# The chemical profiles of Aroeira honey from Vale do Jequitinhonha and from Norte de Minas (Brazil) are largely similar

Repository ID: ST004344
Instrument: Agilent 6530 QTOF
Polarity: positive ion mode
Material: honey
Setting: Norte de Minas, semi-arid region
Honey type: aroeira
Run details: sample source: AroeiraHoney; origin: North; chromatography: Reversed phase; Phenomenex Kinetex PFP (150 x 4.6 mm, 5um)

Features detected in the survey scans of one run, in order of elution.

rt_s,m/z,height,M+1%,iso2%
166,110.071,2.0e3,-,-
166,126.970,1.8e3,-,-
166,159.024,1.4e3,-,-
166,171.023,1.3e3,-,-
166,283.040,1.3e3,-,-
166,549.092,1.0e3,-,-
166,313.051,8.8e2,-,-
166,173.028,2.6e3,-,-
166,167.023,2.6e3,-,-
166,307.061,2.1e3,-,-
166,589.128,1.7e3,-,-
166,557.147,1.7e3,-,-
166,265.051,1.6e3,-,-
166,435.017,1.4e3,-,-
166,273.029,1.0e3,-,-
166,164.986,1.0e3,-,-
166,407.110,9.1e2,-,-
167,161.027,2.8e3,-,-
167,252.958,1.6e3,-,-
167,273.068,1.4e3,-,-
167,168.957,1.3e3,-,-
167,580.100,1.0e3,-,-
168,422.165,2.9e3,-,-
168,125.021,2.1e3,-,-
168,368.109,1.4e3,-,-
168,436.061,1.2e3,-,-
168,183.024,1.1e3,-,-
168,599.112,9.5e2,-,-
168,230.103,2.4e3,-,-
168,198.112,1.7e3,-,-
168,147.086,1.1e3,-,-
168,217.029,9.9e2,-,-
168,185.005,9.3e2,-,-
168,113.059,9.0e2,-,-
169,441.180,2.0e3,-,-
169,128.986,1.9e3,-,-
169,309.049,1.7e3,-,-
169,110.047,1.6e3,-,-
169,264.072,1.6e3,-,-
169,295.060,1.5e3,-,-
169,254.995,1.4e3,-,-
169,577.150,1.2e3,-,-
169,128.954,1.1e3,-,-
169,257.058,1.1e3,-,-
169,127.072,1.1e3,-,-
169,325.024,9.6e2,-,-
169,112.991,9.6e2,-,-
169,215.048,3.3e3,-,-
169,206.045,3.3e3,-,-
169,296.076,3.0e3,-,-
169,125.071,2.8e3,-,-
169,185.040,2.3e3,-,-
169,319.100,2.1e3,-,-
169,462.160,1.6e3,-,-
169,377.104,1.2e3,-,-
169,231.019,1.1e3,-,-
169,608.191,1.1e3,-,-
169,345.083,9.6e2,-,-
169,176.034,9.5e2,-,-
170,291.040,2.2e3,-,-
170,234.148,1.8e3,-,-
170,465.067,1.6e3,-,-
170,423.072,1.5e3,-,-
170,309.130,1.5e3,-,-
170,287.071,1.4e3,-,-
170,136.047,1.1e3,-,-
170,411.096,9.5e2,-,-
170,378.178,8.5e2,-,-
170,437.055,1.9e3,-,-
170,101.007,1.6e3,-,-
170,427.076,1.4e3,-,-
170,175.020,1.3e3,-,-
170,368.112,1.2e3,-,-
170,170.033,1.1e3,-,-
170,300.977,1.1e3,-,-
170,277.092,1.0e3,-,-
170,157.049,1.0e3,-,-
171,265.019,2.9e3,-,-
171,272.964,1.9e3,-,-
171,212.925,1.4e3,-,-
171,156.959,1.3e3,-,-
171,142.994,1.3e3,-,-
171,133.051,1.2e3,-,-
171,113.000,9.1e2,-,-
171,152.986,2.8e3,-,-
171,286.091,2.3e3,-,-
171,382.147,1.7e3,-,-
171,277.086,9.3e2,-,-
171,168.069,8.8e2,-,-
172,305.085,2.4e3,-,-
172,332.967,2.4e3,-,-
172,509.151,2.2e3,-,-
172,291.109,2.1e3,-,-
172,176.967,1.4e3,-,-
172,390.138,1.2e3,-,-
172,112.955,9.8e2,-,-
172,499.151,9.3e2,-,-
172,415.064,8.8e2,-,-
172,272.568,2.9e3,-,-
172,597.111,2.3e3,-,-
172,198.089,1.5e3,-,-
172,110.011,1.4e3,-,-
172,437.127,1.2e3,-,-
172,513.029,1.2e3,-,-
172,168.065,1.1e3,-,-
172,266.991,1.0e3,-,-
172,423.167,9.6e2,-,-
172,273.101,9.1e2,-,-
173,130.993,2.2e3,-,-
173,207.030,1.4e3,-,-
173,144.023,1.2e3,-,-
173,238.120,1.0e3,-,-
173,513.121,1.3e3,-,-
173,159.021,1.3e3,-,-
173,173.024,1.1e3,-,-
173,204.087,9.9e2,-,-
173,129.054,9.3e2,-,-
173,282.072,9.0e2,-,-
174,108.045,3.4e3,-,-
174,122.097,2.6e3,-,-
174,124.040,2.3e3,-,-
174,121.030,2.2e3,-,-
174,348.100,1.5e3,-,-
174,297.240,1.5e3,-,-
174,102.998,1.1e3,-,-
174,141.009,1.1e3,-,-
174,156.076,1.0e3,-,-
174,179.069,9.5e2,-,-
174,271.086,9.0e2,-,-
174,423.063,8.6e2,-,-
174,203.099,1.7e3,-,-
174,393.100,1.6e3,-,-
174,167.028,1.5e3,-,-
174,329.173,1.3e3,-,-
174,335.133,1.1e3,-,-
175,188.091,2.2e3,-,-
175,301.017,1.8e3,-,-
175,277.002,1.8e3,-,-
175,212.056,1.7e3,-,-
175,273.107,9.6e2,-,-
175,142.086,1.7e3,-,-
175,244.118,1.5e3,-,-
175,441.298,1.3e3,68,-
175,417.044,1.2e3,-,-
175,127.071,9.9e2,-,-
175,332.141,9.0e2,-,-
176,316.995,3.2e3,-,-
176,289.090,2.0e3,-,-
176,140.959,1.7e3,-,-
176,423.112,1.5e3,-,-
176,120.055,1.5e3,-,-
176,143.082,1.4e3,-,-
176,168.959,1.3e3,-,-
176,147.083,9.0e2,-,-
176,107.069,8.7e2,-,-
176,273.184,8.6e2,-,-
176,206.979,8.6e2,-,-
177,497.057,2.9e3,20,-
177,205.064,1.5e3,-,-
177,309.125,1.3e3,-,-
177,238.117,1.2e3,-,-
177,136.075,1.0e3,-,-
177,250.085,1.0e3,-,-
177,109.101,9.3e2,-,-
177,274.090,9.2e2,-,-
177,259.078,1.6e3,-,-
177,198.090,1.1e3,-,-
177,353.303,1.1e3,-,-
178,126.091,2.8e3,-,-
178,126.055,1.5e3,-,-
178,337.020,1.1e3,-,-
178,183.028,1.0e3,-,-
178,273.027,9.6e2,-,-
178,217.104,9.1e2,-,-
178,182.965,8.9e2,-,-
178,241.944,2.1e3,-,-
178,173.029,1.0e3,-,-
178,234.145,9.6e2,-,-
179,247.080,1.6e3,-,-
179,126.968,1.4e3,-,-
179,351.071,9.7e2,-,-
179,100.956,9.6e2,-,-
180,219.016,1.8e3,-,-
180,259.081,1.4e3,-,-
180,263.061,1.1e3,-,-
180,113.022,1.0e3,-,-
180,261.036,9.1e2,-,-
180,137.019,8.7e2,-,-
180,254.995,1.7e3,-,-
180,167.030,1.7e3,-,-
180,212.927,1.5e3,-,-
180,333.117,1.4e3,-,-
180,362.099,1.2e3,-,-
180,460.203,8.8e2,-,-
181,317.085,2.2e3,-,-
181,144.982,1.7e3,-,-
181,105.034,1.1e3,-,-
181,321.116,2.8e3,-,-
181,112.080,1.6e3,-,-
181,150.078,1.0e3,-,-
